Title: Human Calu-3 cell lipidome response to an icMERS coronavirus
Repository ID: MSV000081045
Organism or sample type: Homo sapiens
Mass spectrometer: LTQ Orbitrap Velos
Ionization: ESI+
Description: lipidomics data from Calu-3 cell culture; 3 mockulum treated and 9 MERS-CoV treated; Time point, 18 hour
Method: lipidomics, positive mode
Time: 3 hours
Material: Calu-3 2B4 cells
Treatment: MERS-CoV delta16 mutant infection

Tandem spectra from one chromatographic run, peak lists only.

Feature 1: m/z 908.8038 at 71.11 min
184.0732 100
625.5156 98
603.5339 76
626.5193 50
604.5372 40
311.2354 11
265.2519 10
185.0773 9
651.5253 6
95.0851 6

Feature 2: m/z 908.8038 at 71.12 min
908.8082 100
891.7997 60
625.5870 47
626.5749 25
561.5837 19
651.5857 17
650.6027 10
611.6019 8
649.5966 6
623.5515 4

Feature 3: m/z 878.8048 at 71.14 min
578.6320 100
579.5962 91
605.6315 43
604.6397 37
577.6308 32
861.8745 27
603.6276 10
860.8804 4
550.6956 2

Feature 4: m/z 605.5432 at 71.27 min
265.2609 100
266.2351 76
530.5808 25
322.3022 24
321.3173 24
247.2367 23
267.2181 16
248.2358 16
340.3434 16
339.3342 13

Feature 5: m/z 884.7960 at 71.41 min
538.6229 100
867.8873 91
539.5937 79
627.6891 43
537.6082 37
626.6280 33
601.6846 17
611.6006 15
610.6096 12
625.6573 12

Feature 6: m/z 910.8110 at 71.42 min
184.0745 100
605.5366 92
627.5233 81
313.2523 68
626.5230 60
604.5474 48
579.5338 34
112.8590 32
104.0387 32
525.5941 31

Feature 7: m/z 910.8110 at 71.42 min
564.6664 100
565.6412 90
893.9074 87
563.6631 31
653.6651 24
652.6352 17
627.6586 14
626.6367 13
611.6233 13
610.6327 11

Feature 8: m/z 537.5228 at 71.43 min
281.2405 100
225.1465 48
520.3698 44
297.3456 38
263.2686 26
519.5554 23
169.2023 23
504.1408 19
239.2667 18
141.1191 17

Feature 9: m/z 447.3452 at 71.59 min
289.1335 100
141.0646 73
307.1934 31
85.0808 18
99.0835 16
148.9878 4
429.4036 4
430.9457 4
287.7867 3

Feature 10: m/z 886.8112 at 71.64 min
869.8365 100
538.6270 29
539.6201 21
613.6356 14
612.6509 10
537.6226 9
627.6691 5
626.6411 4
565.6234 3
629.6380 2

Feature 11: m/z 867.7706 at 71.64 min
537.6279 100
611.6297 53
625.6320 20
627.6478 16
593.6429 15
313.2764 15
594.6685 12
566.7009 11
579.6251 11
580.6490 10

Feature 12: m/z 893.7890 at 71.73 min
563.6210 100
564.6183 65
611.6384 44
612.6375 34
651.6416 26
313.2672 20
652.6204 20
653.6373 15
654.6477 13
876.8902 10

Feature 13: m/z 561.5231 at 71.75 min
307.2967 100
289.2804 41
149.0890 15
135.0581 15
543.5640 13
121.0508 13
163.1577 12
123.0703 10
177.0660 10
191.1472 9

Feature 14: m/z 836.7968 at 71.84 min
563.5347 100
537.5347 57
819.8806 45
565.5774 42
562.5320 37
577.5701 37
551.5813 34
591.6979 22
549.5532 18
818.8561 17

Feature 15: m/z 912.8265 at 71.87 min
895.9312 100
628.6257 76
627.6334 55
629.6349 51
655.6640 38
564.6077 34
894.9535 33
565.6501 30
654.6462 28
608.6647 26

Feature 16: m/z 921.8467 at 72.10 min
592.7216 100
593.6946 71
639.7017 56
621.7129 45
591.6932 41
620.7143 40
589.6773 37
903.9669 34
622.6962 31
904.9314 30

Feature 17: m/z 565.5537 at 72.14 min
281.2221 100
309.3294 97
155.1498 48
225.2724 38
253.2710 38
325.3786 33
297.3565 33
239.2753 29
547.5504 27
291.3537 25

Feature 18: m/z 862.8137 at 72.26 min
589.6331 100
563.6158 83
845.9063 61
577.5844 23
605.6361 10
845.2771 9
604.6481 8
603.7667 6
578.5656 4
579.6366 3

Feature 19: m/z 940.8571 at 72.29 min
923.9030 100
592.6542 29
593.6343 28
923.1658 13
591.6687 10
641.6432 9
655.6555 9
640.6508 9
656.6875 5
921.9561 4

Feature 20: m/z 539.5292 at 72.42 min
301.3101 100
300.2906 93
282.2122 27
281.2150 13
521.8343 12
283.2758 10
225.2006 10
298.2590 8
299.3333 7
264.2892 7

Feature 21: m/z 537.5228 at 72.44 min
281.2582 100
225.2098 45
263.2784 37
297.2835 31
155.0790 30
169.1273 19
141.0310 18
99.0357 16
127.1438 15
239.1855 13

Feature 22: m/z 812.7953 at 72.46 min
184.0730 100
185.0753 7
398.3227 6
126.1006 6
684.1949 6
413.1623 6
676.8182 5
604.4066 5
657.8305 5
247.9333 5

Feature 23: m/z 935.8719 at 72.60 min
635.7052 100
634.7211 98
636.7032 66
633.7253 66
607.6927 64
606.6816 57
918.9893 52
605.6852 42
608.7103 38
661.7497 35

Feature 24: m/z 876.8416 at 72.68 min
577.6126 100
603.6400 50
859.9385 20
575.6098 6
605.6757 5
563.7085 5
549.5859 3
579.6354 3
591.6532 3
859.0621 2

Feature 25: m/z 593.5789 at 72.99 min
309.3422 100
308.3854 61
183.1373 42
337.3778 41
141.1774 36
281.2191 36
336.3830 31
325.3776 30
169.1621 30
319.3820 25

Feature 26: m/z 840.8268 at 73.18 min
822.8799 100
781.4975 87
823.8131 62
567.7296 28
782.5660 24
793.6243 22
825.0857 21
585.7662 20
723.4807 19
699.4063 19

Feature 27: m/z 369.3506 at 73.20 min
369.3481 100
243.1515 66
233.1770 52
287.2588 45
259.2018 42
161.0412 42
257.1834 38
135.0223 37
203.1253 36
273.1956 32

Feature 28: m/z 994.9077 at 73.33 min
977.9642 100
647.7171 36
649.7945 25
648.7596 21
977.0679 13
721.7811 12
645.7189 10
626.6321 6
625.5727 6
611.6353 5

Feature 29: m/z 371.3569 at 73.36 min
244.1695 100
245.1971 86
289.2527 76
162.0758 71
234.1723 67
259.2294 66
355.0883 65
288.2437 62
235.1791 60
275.2297 59

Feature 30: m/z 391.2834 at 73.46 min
279.1412 100
148.9677 94
113.1178 30
166.9836 17
261.1359 16
373.4181 12
71.0360 11
260.2287 3
374.3789 2

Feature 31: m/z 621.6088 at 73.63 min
364.4490 100
392.4823 58
363.4426 56
346.4200 44
197.0705 39
169.0899 37
347.4034 37
337.4155 36
391.4480 36
281.2042 33

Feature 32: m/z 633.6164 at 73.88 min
377.3656 100
359.3756 63
615.5674 38
363.3569 31
321.3582 23
391.4478 19
559.6142 18
405.4866 17
149.1450 15
345.3608 13

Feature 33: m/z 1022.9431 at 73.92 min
1006.1088 100
675.7505 65
1005.1296 13
639.7511 10
721.7078 8
676.7956 5
673.6776 5
987.8732 5
611.7473 4
723.8336 4

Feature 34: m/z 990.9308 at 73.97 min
691.8093 100
689.7401 67
605.7473 59
690.7902 50
604.6429 47
717.8033 33
974.0884 24
577.6340 21
688.8091 20
579.6663 19

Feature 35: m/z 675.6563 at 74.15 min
392.4496 100
391.4408 97
375.4498 75
307.2807 66
374.4482 58
419.4438 52
373.4473 50
657.7144 47
151.0847 15
275.2624 13

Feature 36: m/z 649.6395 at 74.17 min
392.4752 100
393.4759 86
375.4474 59
631.6289 48
632.8065 31
239.0800 26
593.4249 26
197.1900 22
337.4177 20
391.4738 19

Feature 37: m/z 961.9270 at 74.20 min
944.9278 100
688.6870 88
662.6839 79
661.6678 32
674.7374 31
687.8263 28
943.8951 26
577.5845 25
578.6363 25
648.7618 16

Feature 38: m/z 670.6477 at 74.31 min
652.5851 100
653.5329 93
523.5247 27
566.5871 20
555.5221 19
634.5946 16
610.4973 15
592.6487 13
624.6473 13
613.4934 13

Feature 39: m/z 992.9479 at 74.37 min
691.7525 100
693.7475 99
692.7439 81
578.5919 69
719.8544 62
607.6683 61
606.6302 59
690.7579 58
579.6290 51
718.8063 43

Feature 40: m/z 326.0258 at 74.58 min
265.9421 100
308.2809 51
266.9669 43
309.2644 18
267.8114 6
251.1258 6
307.3250 6
284.2445 4
196.1187 4
95.0513 4

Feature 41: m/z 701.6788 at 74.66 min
419.4376 100
391.4264 89
401.4545 56
373.3797 41
683.6212 26
684.4971 22
345.3568 15
275.2979 10
351.4201 9
349.3507 8

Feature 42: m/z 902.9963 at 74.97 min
886.0104 100
603.5673 99
885.1367 55
843.7376 11
646.8041 7
590.7480 7
577.5929 5
601.5735 5
579.6562 4
629.6703 4

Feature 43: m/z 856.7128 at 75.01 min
183.9680 100
838.6771 6
592.5696 3
599.5654 2
823.1081 2
839.5140 2
797.8689 2
796.6510 2

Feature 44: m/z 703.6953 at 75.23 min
184.0560 100
364.1812 87
365.2403 85
685.7142 69
686.7394 26
419.5057 25
375.4109 22
339.3576 20
391.4240 19
335.3692 14

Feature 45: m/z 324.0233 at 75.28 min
264.9868 100
222.9766 44
264.0030 43
265.9885 16
223.9783 6

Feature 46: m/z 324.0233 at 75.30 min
264.0025 100
265.0295 90
306.2368 79
307.3024 41
266.0927 24
305.3005 15
282.2462 12
224.1936 9
250.2725 8
238.2253 7

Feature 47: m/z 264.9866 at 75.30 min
222.9769 100
223.9781 87
264.9867 74
224.9790 48
247.2424 13
221.9928 9
149.1324 4
135.1165 4
97.1008 3
247.9728 3

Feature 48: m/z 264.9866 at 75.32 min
247.1529 100
191.1418 7
165.1405 6
151.0319 6
149.0293 5
109.0571 5
111.0780 5
134.9847 5
205.1782 4
123.1092 4

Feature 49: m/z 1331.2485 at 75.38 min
1314.2852 100
1313.5712 20
367.4319 16
515.4883 14
1291.4321 12
1321.9359 11
755.8553 10
477.5195 10
529.4917 9
609.5990 8

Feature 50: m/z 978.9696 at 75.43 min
978.9830 100
962.1251 14
574.5923 11
960.9396 9
631.7639 7
940.4659 6
918.8569 6
650.6720 5
908.9815 5
705.7944 5

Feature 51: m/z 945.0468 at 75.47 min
927.9763 100
926.7991 19
909.8963 7
686.2014 4
829.7209 3
929.6324 3
819.2148 3
884.6348 3
662.7223 2
407.7800 2

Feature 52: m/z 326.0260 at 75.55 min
266.0836 100
267.1043 45
308.3265 27
309.2564 26
284.2444 7
262.9147 5
265.1977 5
283.2152 3
290.1636 3
237.2698 3

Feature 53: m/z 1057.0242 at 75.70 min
1039.9146 100
671.7495 23
673.8046 21
972.5388 18
757.9886 18
765.6400 17
783.8136 16
1026.8081 15
732.5513 14
876.3614 13

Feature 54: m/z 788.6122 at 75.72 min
183.9899 100
770.7504 17
771.7999 10
729.6169 7
184.9596 7
730.6693 6
745.7360 5
700.0201 4
552.7280 4
647.9341 3

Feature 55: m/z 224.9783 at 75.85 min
207.0777 100
179.1402 23
183.1181 22
168.0836 18
165.1234 18
208.1472 15
151.0769 11
169.0827 9
141.1828 9
189.1290 7

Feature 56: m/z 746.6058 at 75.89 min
183.9989 100
605.6444 51
703.6276 16
728.8300 9
729.6664 6
704.5557 3
687.9933 2

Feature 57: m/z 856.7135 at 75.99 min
183.9395 100
838.9071 11
600.4386 4
771.7962 3
847.8391 3
797.8255 3
839.7510 2
821.6451 2

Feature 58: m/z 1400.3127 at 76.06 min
1383.5428 100
679.5359 22
1382.7950 21
892.5347 15
1370.5493 13
519.6645 13
493.3745 12
1021.0686 12
968.1017 12
689.1602 12

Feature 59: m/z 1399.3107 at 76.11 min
1382.4170 100
1158.0240 33
329.3405 29
665.8527 26
1380.5215 24
1225.8879 19
1355.4427 16
541.5906 16
891.9501 15
459.5181 15

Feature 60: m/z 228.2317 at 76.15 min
210.1546 100
211.1124 49
128.0896 38
168.2034 28
185.9166 19
170.1484 18
169.1658 14
193.1402 13
192.2248 10
200.2179 7

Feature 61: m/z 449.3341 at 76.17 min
431.4828 100
141.0772 41
290.1323 38
389.2992 37
432.3988 33
289.0133 27
291.2496 23
309.2169 23
433.3053 19
413.4325 15

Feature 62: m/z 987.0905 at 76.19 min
970.1634 100
968.9839 39
687.8826 26
628.3864 12
902.7405 11
715.8591 10
663.5479 8
951.9005 8
978.0140 7
604.1116 6

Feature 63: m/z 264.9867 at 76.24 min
222.9768 100
223.9780 88
264.9865 76
224.9788 43
221.9926 11
247.2423 11
97.1009 4
95.0851 3
109.1011 3
135.1168 3

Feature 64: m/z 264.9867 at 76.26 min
247.2144 100
137.1389 7
149.0625 7
248.1076 6
219.1573 6
134.9768 6
205.1238 6
151.1762 6
237.1826 6
177.1843 5

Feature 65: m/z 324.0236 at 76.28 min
264.9822 100
264.0801 83
306.2074 67
307.2691 35
266.0922 25
305.2823 17
296.3243 10
289.2838 9
288.2523 9
267.0827 8

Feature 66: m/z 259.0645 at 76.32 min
241.1482 100
217.1207 49
218.0040 26
242.1512 22
199.0818 21
216.1085 19
214.1552 10
139.1592 10
201.2092 8
149.1070 8

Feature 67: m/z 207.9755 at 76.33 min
207.9758 100
166.0869 5
190.1210 2
148.8670 1
177.0746 1

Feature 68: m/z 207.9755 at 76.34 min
190.1317 100
191.1255 46
116.1082 24
166.1289 22
181.0817 20
179.0871 16
148.0881 12
150.1603 12
151.1841 10
112.0198 10

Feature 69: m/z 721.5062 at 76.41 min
184.0731 100
356.3883 21
185.0766 14
357.3914 11
239.1994 4
443.4596 3
387.1502 3
474.5645 3
647.3429 3
280.9711 3

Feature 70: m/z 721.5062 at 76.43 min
356.3919 100
703.6057 68
183.9989 60
662.5060 34
661.5189 21
580.5593 19
613.4192 16
185.0382 14
663.4877 14
643.6774 13

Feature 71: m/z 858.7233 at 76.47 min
183.9447 100
840.7313 22
602.3953 17
798.8812 11
184.9722 9
812.8602 7
717.7490 7
773.4568 6
504.3658 5
474.4866 4

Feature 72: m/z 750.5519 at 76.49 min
364.2327 100
390.3517 72
732.6248 47
387.3441 37
392.3028 20
609.5331 19
707.6193 17
361.3619 17
359.2750 10
365.3837 8

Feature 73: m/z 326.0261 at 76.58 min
266.0172 100
266.9888 64
308.2466 54
309.2427 25
307.2755 7
251.0563 5
284.1664 5
280.1400 4
298.1898 4
265.1717 4

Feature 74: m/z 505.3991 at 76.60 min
487.4432 100
488.4053 57
497.1841 38
469.4973 12
445.3371 11
459.3403 10
446.7639 10
395.3790 9
463.4518 8
337.3559 8

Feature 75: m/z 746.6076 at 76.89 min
184.0439 100
605.6008 66
703.5221 21
728.6932 11
729.6697 6
704.5375 4
184.9097 4
623.7149 3

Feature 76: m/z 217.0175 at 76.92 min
199.0123 100
157.0040 71
173.0492 60
155.0178 48
158.0196 18
129.0006 15
175.1577 15
159.1125 10
59.0500 10
183.1267 9

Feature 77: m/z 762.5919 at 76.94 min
356.4020 100
184.0203 61
185.0638 19
744.8523 18
745.6467 13
663.6107 10
621.7654 8
283.0539 4
674.5795 4
577.6232 4

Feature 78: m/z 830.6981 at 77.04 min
183.9702 100
689.7563 14
812.8329 7
771.7089 5
770.7608 3
813.7133 3
647.7902 2
566.5814 2
668.8530 2

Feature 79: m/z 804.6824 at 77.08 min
183.9938 100
787.7405 46
786.9902 32
605.6246 26
746.7291 21
745.4946 19
663.5510 13
185.0683 9
744.5282 8
272.2757 8

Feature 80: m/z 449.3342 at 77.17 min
431.4223 100
291.1615 42
432.3991 28
290.1264 26
141.0241 26
142.1471 22
309.2138 18
308.1086 18
389.3000 17
289.2017 15

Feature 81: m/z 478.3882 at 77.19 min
461.4177 100
460.4579 73
419.4383 17
462.3608 14
420.4788 13
405.3817 11
442.4794 10
417.8759 9
449.0783 9
443.4792 8

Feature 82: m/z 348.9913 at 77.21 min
331.2606 100
307.2385 16
289.1427 10
340.0446 7
250.9330 7
305.3484 7
313.3119 7
207.2661 7
293.2095 6
347.1772 5

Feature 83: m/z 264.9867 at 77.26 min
222.9768 100
264.9866 80
223.9781 80
224.9788 36
221.9925 10
247.2419 8
95.0851 4
97.1009 3
247.9726 3
109.1009 3

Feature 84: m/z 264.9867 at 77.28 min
247.2029 100
135.0822 8
248.1593 7
123.0413 7
191.1665 6
207.1236 6
223.0617 6
163.1454 6
109.1293 6
151.0519 5

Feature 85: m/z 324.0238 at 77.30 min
265.0434 100
264.1260 67
306.3371 57
307.2207 33
266.0752 19
281.2344 10
296.2367 8
289.3607 7
278.2727 6
260.2458 6

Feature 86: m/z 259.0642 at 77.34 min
242.2227 100
241.2020 96
199.2182 45
231.2065 41
217.1033 36
203.2493 32
149.1296 26
123.1476 24
214.1723 23
201.1347 19

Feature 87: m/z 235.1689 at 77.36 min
192.9587 100
217.1227 37
179.1794 13
189.1785 8
135.1622 8
175.1174 6
218.1772 5
176.1796 4
207.1296 4
194.0251 3

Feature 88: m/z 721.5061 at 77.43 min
703.5535 100
184.0666 72
661.5369 64
597.7328 28
580.8336 24
185.0315 18
606.6554 17
663.6580 17
633.5237 17
359.2527 17

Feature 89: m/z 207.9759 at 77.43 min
207.9758 100
166.0862 4
151.1249 1
137.9096 1
166.1252 1
135.8926 1
166.0987 1
196.7790 1
142.8813 1

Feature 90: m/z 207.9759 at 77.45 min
148.0027 100
180.1219 79
116.1550 75
165.1205 71
166.2128 66
190.1993 65
191.1706 40
145.9836 30
173.1902 24
96.1226 20

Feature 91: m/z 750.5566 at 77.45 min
387.2888 100
184.0732 29
361.2745 26
364.2611 15
390.2780 13
707.4901 10
400.9947 9
185.0775 9
164.0081 7
359.2609 6

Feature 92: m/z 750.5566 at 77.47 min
364.2596 100
390.3197 62
387.3965 38
732.7287 34
609.6130 18
361.3323 14
392.3788 12
707.6572 11
626.5922 7
690.8705 7

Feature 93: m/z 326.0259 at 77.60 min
266.0041 100
267.0176 49
308.2111 40
309.2684 8
284.2238 7
268.1434 4
244.0633 3
249.1959 3
261.9829 3
264.9464 3

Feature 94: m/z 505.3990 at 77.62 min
487.4577 100
497.1829 67
447.2780 22
488.4506 20
469.4938 15
445.3647 15
428.5204 9
321.3819 7
489.5404 7
448.4213 7

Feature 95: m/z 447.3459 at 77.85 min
289.0917 100
141.0256 76
307.1726 33
84.9883 18
99.0382 18
148.9251 5
429.3103 4
431.1701 4

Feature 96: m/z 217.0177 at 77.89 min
173.0182 100
199.0559 82
157.0295 63
155.0755 60
111.0161 20
157.9110 11
174.9034 10
114.9821 10
183.0516 9
129.0076 8

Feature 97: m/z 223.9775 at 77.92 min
206.0732 100
148.0148 51
110.0831 51
164.0553 37
182.1896 31
207.1374 30
181.1116 28
124.0937 25
116.1011 19
167.1034 19

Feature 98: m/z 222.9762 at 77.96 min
205.2216 100
163.0459 39
177.1485 21
181.9879 17
207.0457 16
165.1130 15
206.2039 13
195.1649 12
181.1436 11
187.1735 10

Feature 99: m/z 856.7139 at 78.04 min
184.0239 100
797.6823 17
838.9402 6
796.8488 4
592.6743 4
798.7504 3
839.8089 3
600.7800 2

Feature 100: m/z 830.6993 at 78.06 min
183.9914 100
689.7852 14
771.5995 6
770.8254 5
812.7865 4
772.5668 3
813.6573 3
821.8900 2
